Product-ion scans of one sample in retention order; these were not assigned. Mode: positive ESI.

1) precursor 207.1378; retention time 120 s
strong (>30%): 95.0860 119.0494 123.0808 147.0442 149.0963 189.1276 207.1382
medium (5-30%): 91.0549 161.1327 175.0391

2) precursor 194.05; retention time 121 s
strong (>30%): 133.0285 178.0261 194.0529
medium (5-30%): 134.0317 137.0598 145.0284 149.0598 165.0547 177.0548 179.0295

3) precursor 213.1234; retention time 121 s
strong (>30%): 69.0706 102.0554 145.0609
medium (5-30%): 69.0342

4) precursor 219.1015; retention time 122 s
strong (>30%): 174.0674 189.0909 201.0909 219.1014
medium (5-30%): 129.0700 131.0856 141.0698 157.0648 159.0804 175.0751

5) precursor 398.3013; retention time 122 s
strong (>30%): 210.1599 228.1705 398.3011
medium (5-30%): 81.0703 84.0561 135.1167 380.2906
weak (<5%): 63.9240 71.0497 93.0704

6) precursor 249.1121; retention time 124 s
strong (>30%): 131.0855 159.0804 187.0752 189.0909 204.0778 249.1119
medium (5-30%): 129.0699 157.0647 161.0959 231.1014

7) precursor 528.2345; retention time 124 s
strong (>30%): 262.1184 428.1448
medium (5-30%): 245.0916 250.1186 260.1032 261.1089 263.1222 330.1805 410.1329
weak (<5%): 220.0968

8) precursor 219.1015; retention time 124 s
strong (>30%): 159.0804 174.0674 189.0908 201.0908 219.1013
medium (5-30%): 131.0855 141.0698 157.0647 175.0735 190.0942

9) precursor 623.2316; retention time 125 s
strong (>30%): 234.0862 413.1576
medium (5-30%): 113.0211 185.0426 201.0375 203.0527 219.0633 232.0704 233.0777 235.0930

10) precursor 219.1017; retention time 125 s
strong (>30%): 174.0675 189.0909 201.0909 219.1014
medium (5-30%): 129.0699 131.0856 141.0698 157.0648 159.0805 169.0644

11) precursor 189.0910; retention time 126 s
strong (>30%): 174.0674 189.0909
medium (5-30%): 64.0409 129.0700 144.9474 157.0648 158.0727 161.0959
weak (<5%): 131.0856 161.0596

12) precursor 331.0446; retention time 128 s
strong (>30%): 299.0184 316.0212 331.0446
medium (5-30%): 271.0233 300.0228

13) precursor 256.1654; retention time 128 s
strong (>30%): 114.0664 156.0768
medium (5-30%): 69.0705 130.0612 170.0923

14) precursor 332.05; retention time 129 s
strong (>30%): 299.0184 300.0220 316.0211
medium (5-30%): 271.0235 272.0270 317.0245 332.0479

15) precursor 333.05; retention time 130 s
strong (>30%): 300.0220 317.0247
medium (5-30%): 272.0270 299.0186 301.0244 318.0265 333.0503

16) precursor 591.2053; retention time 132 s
strong (>30%): 190.0238 335.0738 573.3632 591.2048
medium (5-30%): 204.0757 307.0801 393.1173 409.1081 574.3661
weak (<5%): 353.0847

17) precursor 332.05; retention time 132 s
strong (>30%): 299.0185 300.0220 316.0212
medium (5-30%): 64.0708 271.0236 317.0241 332.0477

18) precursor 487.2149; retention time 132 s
strong (>30%): 487.2148
medium (5-30%): 335.0947
weak (<5%): 275.0722 355.1742

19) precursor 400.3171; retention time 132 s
strong (>30%): 246.1812 400.3168
medium (5-30%): 60.0563 81.0704 210.1602 228.1706 382.3068
weak (<5%): 95.0857 128.1180 247.1833

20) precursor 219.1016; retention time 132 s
strong (>30%): 174.0674 189.0909 201.0908 219.1014
medium (5-30%): 129.0700 131.0855 141.0698 157.0648 159.0804 175.0751

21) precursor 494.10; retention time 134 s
strong (>30%): 346.0319 361.0554
medium (5-30%): 328.0215 329.0278 347.0352 362.0586

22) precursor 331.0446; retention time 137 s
strong (>30%): 299.0184 316.0211 331.0445
medium (5-30%): 271.0236 300.0230

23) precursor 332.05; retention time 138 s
strong (>30%): 299.0186 300.0222 316.0213
medium (5-30%): 271.0236 317.0246 332.0481
weak (<5%): 272.0271

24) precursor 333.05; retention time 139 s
strong (>30%): 300.0224 301.0248 317.0251
medium (5-30%): 272.0275 299.0189 318.0271 333.0508

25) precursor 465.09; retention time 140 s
strong (>30%): 300.0223 331.0452 332.0485 333.0506
medium (5-30%): 299.0189 301.0248 316.0217 317.0251

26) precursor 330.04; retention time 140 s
strong (>30%): 299.0186 316.0214
medium (5-30%): 271.0237 315.0135
weak (<5%): 330.0369

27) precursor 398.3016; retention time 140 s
strong (>30%): 72.0563 93.0704 107.0860 114.0917 228.1712 246.1815 398.3014
medium (5-30%): 60.0564 81.0704 210.1599

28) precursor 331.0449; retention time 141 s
strong (>30%): 299.0185 316.0212 331.0447
medium (5-30%): 271.0236 300.0232

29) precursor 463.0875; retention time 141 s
strong (>30%): 299.0184 331.0447
medium (5-30%): 63.9202 301.0702 316.0215 332.0482

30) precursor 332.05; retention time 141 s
strong (>30%): 299.0186 300.0222 316.0213
medium (5-30%): 271.0236 272.0269 317.0247 332.0481

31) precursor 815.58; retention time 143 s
strong (>30%): 815.5808
medium (5-30%): 64.0869
weak (<5%): 418.4903 435.8497 650.5018 662.1634

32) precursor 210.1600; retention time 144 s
strong (>30%): 142.0976
medium (5-30%): 69.0705 72.0814 114.1029

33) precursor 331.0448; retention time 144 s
strong (>30%): 299.0185 316.0210 331.0447
medium (5-30%): 271.0236 300.0225

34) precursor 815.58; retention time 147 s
strong (>30%): 815.5800
weak (<5%): 190.1766 700.9769

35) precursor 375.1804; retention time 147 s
strong (>30%): 177.0909 193.0858
medium (5-30%): 114.0915 133.0648 151.0753 161.0596 167.0702 195.1015
weak (<5%): 178.0946

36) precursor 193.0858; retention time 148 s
strong (>30%): 105.0701 133.0647 161.0595 193.0857
medium (5-30%): 143.0602
weak (<5%): 65.0182 115.0542 134.0683 162.0625 178.0623

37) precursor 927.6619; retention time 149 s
strong (>30%): 927.6613

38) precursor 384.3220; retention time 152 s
strong (>30%): 212.1756 230.1861 384.3216
medium (5-30%): 81.0703 114.0915 366.3111
weak (<5%): 213.1790

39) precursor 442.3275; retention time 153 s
strong (>30%): 60.0563 81.0704 272.1967 442.3271
medium (5-30%): 93.0703 107.0858 135.1168 153.1273 230.1861 288.1913

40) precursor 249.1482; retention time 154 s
strong (>30%): 249.1484
medium (5-30%): 185.1326 203.1431 231.1379
weak (<5%): 121.0648 135.0806 161.0962 163.1118 177.1272 204.1467

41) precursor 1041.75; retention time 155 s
strong (>30%): 1041.7479
weak (<5%): 403.1626

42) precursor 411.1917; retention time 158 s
strong (>30%): 147.0441 177.0547
medium (5-30%): 89.1078 114.0916 145.0285 178.0580 218.1175 235.1440
weak (<5%): 72.0814 265.1548

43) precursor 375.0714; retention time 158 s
strong (>30%): 360.0472
medium (5-30%): 114.0916 342.0366 345.0235 361.0505 375.0707
weak (<5%): 64.0500

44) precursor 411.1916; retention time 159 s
strong (>30%): 147.0440 177.0545
medium (5-30%): 89.1078 145.0284 148.0474 178.0578 218.1174 235.1437
weak (<5%): 72.0814

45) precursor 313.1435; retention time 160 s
strong (>30%): 137.0597 151.0753 189.0910
medium (5-30%): 91.0547 119.0493 129.0699 151.0391 157.0648 221.0961 253.1220

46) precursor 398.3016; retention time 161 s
strong (>30%): 60.0563 196.1443 366.2747
medium (5-30%): 84.0561 109.1014 110.0728 114.0915 230.1861 246.1808 398.3006

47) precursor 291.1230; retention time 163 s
strong (>30%): 231.1017 249.1122 291.1231
medium (5-30%): 159.0805 170.0727 171.0804 187.0754 189.0915 199.0755 216.0783

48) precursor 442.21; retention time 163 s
strong (>30%): 177.0547
medium (5-30%): 114.0916 145.0285 178.0581
weak (<5%): 265.1546

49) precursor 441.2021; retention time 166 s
strong (>30%): 177.0543
medium (5-30%): 114.0914 145.0281 178.0580 288.1916

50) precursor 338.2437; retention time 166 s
strong (>30%): 60.0562 72.0561 81.0703 93.0701 98.0966 107.0857 140.1180 278.2228 338.2422
medium (5-30%): 95.0856

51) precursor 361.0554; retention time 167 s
strong (>30%): 328.0210 329.0285 346.0315 361.0550
medium (5-30%): 283.0230 300.0262 301.0334 331.0081 347.0352
weak (<5%): 330.0318

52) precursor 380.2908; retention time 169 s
strong (>30%): 60.0563 81.0704 151.1116 210.1598 380.2903
medium (5-30%): 69.0340 93.0702 107.0857 109.0650 226.1547

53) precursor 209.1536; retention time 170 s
strong (>30%): 165.1272
medium (5-30%): 69.0340 81.0339 95.0494 107.0859 109.0650 121.1013 149.0960 203.9382 209.1531

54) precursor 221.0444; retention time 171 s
strong (>30%): 221.0441
medium (5-30%): 163.0387 206.0207
weak (<5%): 107.0493 135.0439 164.0422 165.0546 177.0908 192.0411 193.0493

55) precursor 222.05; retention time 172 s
strong (>30%): 163.0387 206.0207 222.0474
medium (5-30%): 107.0493 135.0440 164.0421 165.0544 193.0493 199.0602 207.0241

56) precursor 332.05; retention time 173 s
strong (>30%): 299.0182 300.0217 316.0207
medium (5-30%): 271.0232 317.0241 332.0475
weak (<5%): 272.0266

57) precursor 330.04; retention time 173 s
strong (>30%): 299.0183 316.0209
medium (5-30%): 271.0234 315.0132 330.0367

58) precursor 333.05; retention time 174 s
strong (>30%): 300.0220 301.0244 317.0246
medium (5-30%): 272.0271 299.0184 318.0265 333.0500

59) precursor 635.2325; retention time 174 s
strong (>30%): 203.0526 276.0970 425.1571
medium (5-30%): 113.0213 114.0917 185.0426 189.0522 193.0858 277.1046 635.2278

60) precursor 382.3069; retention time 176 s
strong (>30%): 114.0916 212.1757 382.3063
medium (5-30%): 60.0563 69.0705 81.0704 84.0561 210.1601 228.1715 364.2962

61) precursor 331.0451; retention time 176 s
strong (>30%): 299.0182 316.0208 331.0442
medium (5-30%): 271.0236 300.0227 315.0130 315.0862 316.0854
weak (<5%): 269.0804 317.0232

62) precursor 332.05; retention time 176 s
strong (>30%): 299.0183 300.0220 316.0209
medium (5-30%): 271.0234 316.0858 317.0242 332.0477
weak (<5%): 272.0269

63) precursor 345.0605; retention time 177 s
strong (>30%): 313.0339 330.0366 345.0601
medium (5-30%): 285.0390 314.0405 315.0132 329.0290 331.0399

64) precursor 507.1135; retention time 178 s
strong (>30%): 360.0471 375.0706
medium (5-30%): 342.0365 345.0236 361.0505 376.0742
weak (<5%): 343.0438

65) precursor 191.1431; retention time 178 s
strong (>30%): 107.0857 109.1014 131.0855 133.1012 135.0804 173.1323 191.1429
medium (5-30%): 109.0651 121.1013 149.0960

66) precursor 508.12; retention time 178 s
strong (>30%): 360.0470 361.0505 375.0705
medium (5-30%): 342.0367 343.0423 345.0236 346.0271 376.0740

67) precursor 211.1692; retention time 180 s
strong (>30%): 95.0858 109.1013 135.1167
medium (5-30%): 69.0705 107.0857 119.0857 133.1010 137.0960 151.1480 175.1478

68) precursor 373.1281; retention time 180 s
strong (>30%): 153.0181
medium (5-30%): 114.0914 143.0852 171.0804 175.0752 294.9555
weak (<5%): 137.0594

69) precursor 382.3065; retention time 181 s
strong (>30%): 60.0563 212.1755 382.3058
medium (5-30%): 69.0704 71.0497 81.0703 93.0702 107.0858 135.1167 153.1271

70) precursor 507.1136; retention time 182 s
strong (>30%): 360.0468 375.0703
medium (5-30%): 114.0914 342.0376 343.0435 345.0232 361.0499 376.0726 472.3210 472.8211

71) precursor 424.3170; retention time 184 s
strong (>30%): 60.0563 81.0703 424.3164
medium (5-30%): 93.0702 107.0857 135.1168 212.1755 252.1704 270.1812 272.1967

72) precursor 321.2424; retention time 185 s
strong (>30%): 81.0703 93.0701 95.0859 107.0858 109.1014 119.0857 121.1012 135.1167 147.1168 151.1117

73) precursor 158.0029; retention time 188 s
strong (>30%): 97.0079 106.9922 125.0026
medium (5-30%): 55.9351 78.9975 115.9642 128.9508 135.9453 146.9612
weak (<5%): 90.9481

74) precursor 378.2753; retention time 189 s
strong (>30%): 60.0563 84.0560 210.1598 346.2484 378.2745
medium (5-30%): 93.0703 107.0857 226.1549 264.0970 292.0926

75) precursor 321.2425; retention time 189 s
strong (>30%): 95.0859 131.0854 145.1011 173.1325 187.1480 199.1480 201.1637 227.1792 239.1790 285.2208

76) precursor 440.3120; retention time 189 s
strong (>30%): 60.0563 196.1443 408.2853
medium (5-30%): 81.0703 93.0703 109.1013 110.0728 135.1168 272.1962 409.2888

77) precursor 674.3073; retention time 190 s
strong (>30%): 177.0545 234.1123
medium (5-30%): 145.0284 248.1275 305.1855 322.2123 480.2490 498.2602
weak (<5%): 233.1280 247.1448

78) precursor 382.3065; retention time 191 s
strong (>30%): 60.0563 81.0704 246.1811 382.3063
medium (5-30%): 69.0705 95.0859 196.1809 210.1600 228.1706
weak (<5%): 123.1170

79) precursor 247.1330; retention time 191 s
strong (>30%): 201.1274 247.1328
medium (5-30%): 159.0803 176.0833 177.0911
weak (<5%): 81.0703 131.0856 173.1324 189.0902 202.1316

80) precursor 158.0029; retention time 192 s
strong (>30%): 97.0080 106.9923 125.0027
medium (5-30%): 55.9351 78.9976 115.9643 128.9508 135.9453 146.9613
weak (<5%): 90.9481

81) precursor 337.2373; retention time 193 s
strong (>30%): 107.0857 135.0804 147.1168 337.2370
medium (5-30%): 81.0703 95.0859 109.1014 121.1012 135.1167 149.0960

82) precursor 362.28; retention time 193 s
strong (>30%): 210.1599 362.2799
medium (5-30%): 84.0560 93.0703 107.0858 114.0915
weak (<5%): 69.0704 81.0702 211.1636

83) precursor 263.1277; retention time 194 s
strong (>30%): 143.0855 171.0803 175.0753
medium (5-30%): 176.0785 177.0909 203.1063
weak (<5%): 128.0621 152.1181

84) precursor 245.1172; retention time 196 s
strong (>30%): 119.0857 156.0934 161.1325 171.1168 189.1275 199.1118 217.1223 227.1065
medium (5-30%): 143.0856 147.1168

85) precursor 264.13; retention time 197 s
strong (>30%): 143.0855 171.0804 175.0753
medium (5-30%): 128.0621 144.0888 172.0837 176.0786 177.0911 203.1066
weak (<5%): 204.1098

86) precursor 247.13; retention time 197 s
strong (>30%): 205.1223
medium (5-30%): 163.0753 187.1116 201.1275 205.0858 206.1257 229.1223 247.1327
weak (<5%): 177.0908 187.0753

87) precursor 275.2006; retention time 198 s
strong (>30%): 81.0704 91.0547 93.0702 105.0702 107.0857 119.0857 133.1012 145.1013 147.1168 275.2004

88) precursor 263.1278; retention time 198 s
strong (>30%): 143.0855 171.0804 175.0753
medium (5-30%): 176.0787 177.0909 203.1066
weak (<5%): 128.0623

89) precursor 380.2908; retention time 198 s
strong (>30%): 98.0968 140.1182
medium (5-30%): 60.0563 81.0704 107.0858 278.2225
weak (<5%): 72.0562 93.0703 123.0918 346.2852

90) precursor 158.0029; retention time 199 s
strong (>30%): 106.9922 125.0026
medium (5-30%): 55.9351 78.9975 97.0079 115.9642 117.9596 128.9508 135.9453 146.9614

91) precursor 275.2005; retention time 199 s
strong (>30%): 81.0704 91.0547 93.0704 105.0703 107.0859 119.0858 133.1013 147.1169 275.2006
medium (5-30%): 95.0860

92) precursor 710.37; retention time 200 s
strong (>30%): 267.0677 285.0782 347.1302
medium (5-30%): 229.0525 245.0474 257.0839 266.0575 271.0629 284.0703 365.1413

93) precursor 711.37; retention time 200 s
strong (>30%): 267.0677 285.0783 347.1304
medium (5-30%): 229.0523 245.0471 257.0835 268.0709 271.0623 348.1338 365.1413

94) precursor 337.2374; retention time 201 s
strong (>30%): 107.0858 121.1012 135.0805 135.1168 147.1169 337.2374
medium (5-30%): 81.0704 95.0859 109.1014 149.0963

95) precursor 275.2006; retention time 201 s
strong (>30%): 81.0704 91.0546 105.0701 119.0856 133.1012 147.1167 275.2000
medium (5-30%): 93.0702 107.0858 145.1011

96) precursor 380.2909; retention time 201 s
strong (>30%): 98.0967 140.1182 226.1547 380.2905
medium (5-30%): 60.0563 69.0705 81.0703 84.0561 244.1654 278.2225

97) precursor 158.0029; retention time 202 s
strong (>30%): 97.0079 106.9922 125.0025
medium (5-30%): 55.9351 78.9975 115.9642 128.9507 135.9452 146.9611

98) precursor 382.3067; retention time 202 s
strong (>30%): 72.0561 81.0703 212.1755 382.3058
medium (5-30%): 60.0562 93.0702 107.0857 135.1168 140.1180 194.1648

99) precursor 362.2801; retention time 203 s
strong (>30%): 60.0563 69.0340 93.0702 107.0857 109.0650 151.1116 210.1599 362.2799
medium (5-30%): 81.0703 123.1169

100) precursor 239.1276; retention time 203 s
strong (>30%): 107.0857 133.1011 135.1168 161.0960 179.1065
medium (5-30%): 93.0702 105.0700 121.0649 180.1100 221.1173

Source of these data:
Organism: Euphorbiaceae
MS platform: Q-Exactive Plus
Preparation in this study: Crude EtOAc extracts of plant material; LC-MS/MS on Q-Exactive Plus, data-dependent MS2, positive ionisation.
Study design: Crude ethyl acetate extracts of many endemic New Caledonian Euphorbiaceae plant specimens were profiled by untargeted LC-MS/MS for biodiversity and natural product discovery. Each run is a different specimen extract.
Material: plant crude extract
Method: Q-Exactive Plus, ddMS2, positive mode
Setting: New Caledonia
Extract: ethyl acetate
Project: New Caledonian Euphorbiaceae part2
MassIVE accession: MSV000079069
